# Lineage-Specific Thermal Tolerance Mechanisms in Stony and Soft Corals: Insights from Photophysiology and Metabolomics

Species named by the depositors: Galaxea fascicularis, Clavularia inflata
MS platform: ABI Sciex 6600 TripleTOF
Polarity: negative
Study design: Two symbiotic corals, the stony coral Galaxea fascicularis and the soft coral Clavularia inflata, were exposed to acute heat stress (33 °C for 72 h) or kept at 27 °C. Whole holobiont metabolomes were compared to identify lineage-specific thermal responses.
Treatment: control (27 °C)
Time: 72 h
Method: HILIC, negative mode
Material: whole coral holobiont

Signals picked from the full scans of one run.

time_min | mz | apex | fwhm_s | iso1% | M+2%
9.94 | 358.878 | 4.5e3 | 15 | - | -
9.95 | 335.900 | 4.3e3 | 20 | - | -
9.97 | 562.868 | 1.9e3 | 20 | - | -
10.02 | 300.969 | 3.8e3 | 9 | - | -
10.03 | 380.903 | 2.8e3 | 5 | - | -
10.09 | 440.869 | 3.5e3 | 17 | - | -
10.10 | 362.890 | 1.8e3 | 7 | 33 | -
10.11 | 134.865 | 2.3e3 | 26 | - | -
10.12 | 338.927 | 2.1e3 | 9 | - | -
10.12 | 316.887 | 2.5e3 | 12 | 35 | -
10.12 | 262.989 | 2.1e3 | 2 | - | -
10.15 | 382.905 | 1.8e3 | 2 | - | -
10.16 | 439.872 | 1.7e3 | 8 | - | -
10.16 | 132.867 | 1.7e3 | 29 | - | -
10.20 | 343.897 | 2.5e3 | 9 | - | -
10.28 | 343.896 | 3.9e3 | 3 | - | -
10.28 | 484.876 | 1.9e3 | 11 | - | -
10.28 | 465.878 | 1.8e3 | 21 | - | -
10.32 | 339.925 | 1.6e4 | 47 | 23 | 13
10.32 | 257.924 | 4.9e3 | 38 | - | -
10.32 | 380.903 | 4.6e3 | 21 | 33 | -
10.32 | 338.929 | 4.0e3 | 18 | - | -
10.32 | 357.936 | 3.2e3 | 15 | - | -
10.32 | 440.869 | 3.2e3 | 21 | 32 | 33
10.32 | 330.917 | 2.3e3 | 13 | - | -
10.32 | 312.907 | 2.1e3 | 13 | - | -
10.32 | 421.870 | 2.1e3 | 9 | - | -
10.32 | 379.906 | 2.0e3 | 7 | - | -
10.33 | 258.920 | 1.7e4 | 52 | - | -
10.33 | 300.967 | 3.4e3 | 8 | - | -
10.33 | 259.920 | 3.3e3 | 25 | - | -
10.33 | 280.902 | 2.8e3 | 14 | - | -
10.33 | 276.931 | 2.4e3 | 9 | - | -
10.34 | 249.756 | 5.6e3 | 9 | - | -
10.34 | 232.923 | 2.9e3 | 13 | - | -
10.34 | 260.918 | 2.4e3 | 11 | - | -
10.34 | 318.888 | 2.3e3 | 16 | - | -
10.34 | 465.880 | 1.8e3 | 4 | - | -
10.40 | 198.953 | 2.3e3 | 29 | - | -
10.42 | 362.892 | 2.0e3 | 11 | - | -
10.44 | 300.967 | 3.4e3 | 13 | - | -
10.45 | 302.926 | 1.7e3 | 35 | - | -
10.57 | 60.993 | 1.4e4 | 52 | - | -
10.62 | 318.889 | 2.0e3 | 6 | - | -
10.65 | 188.938 | 2.5e3 | 21 | - | -
10.66 | 338.929 | 3.0e3 | 11 | - | -
10.70 | 318.893 | 1.6e3 | 5 | - | -
10.71 | 280.900 | 1.8e3 | 5 | - | -
10.78 | 209.948 | 1.6e3 | 24 | - | -
10.83 | 249.757 | 3.0e3 | 3 | - | -
10.95 | 249.758 | 3.4e3 | 7 | - | -
11.04 | 239.060 | 1.8e3 | 12 | - | -
11.11 | 340.924 | 1.8e3 | 5 | - | -
11.11 | 264.966 | 1.7e3 | 3 | - | -
11.11 | 340.928 | 1.6e3 | 3 | - | -
11.22 | 284.266 | 3.2e3 | 7 | - | -
11.25 | 249.723 | 1.7e3 | 4 | - | -
11.31 | 249.758 | 3.4e3 | 12 | - | -
11.32 | 293.175 | 2.4e3 | 21 | 16 | -
11.33 | 249.724 | 2.0e3 | 3 | - | -
11.37 | 401.895 | 1.7e3 | 7 | - | -
11.40 | 305.817 | 2.4e3 | 13 | - | -
11.42 | 304.811 | 1.8e3 | 2 | - | -
11.53 | 284.266 | 3.5e3 | 17 | 9 | -
11.55 | 284.268 | 3.8e3 | 3 | - | -
11.56 | 96.960 | 4.0e3 | 2 | - | -
11.59 | 251.148 | 1.6e3 | 8 | - | -
11.74 | 250.143 | 7.3e3 | 109 | 22 | -
11.79 | 96.960 | 1.8e4 | 1 | - | -
11.79 | 79.958 | 2.4e3 | 1 | - | -
11.84 | 96.960 | 4.6e3 | 1 | - | -
11.89 | 325.182 | 2.0e3 | 19 | - | -
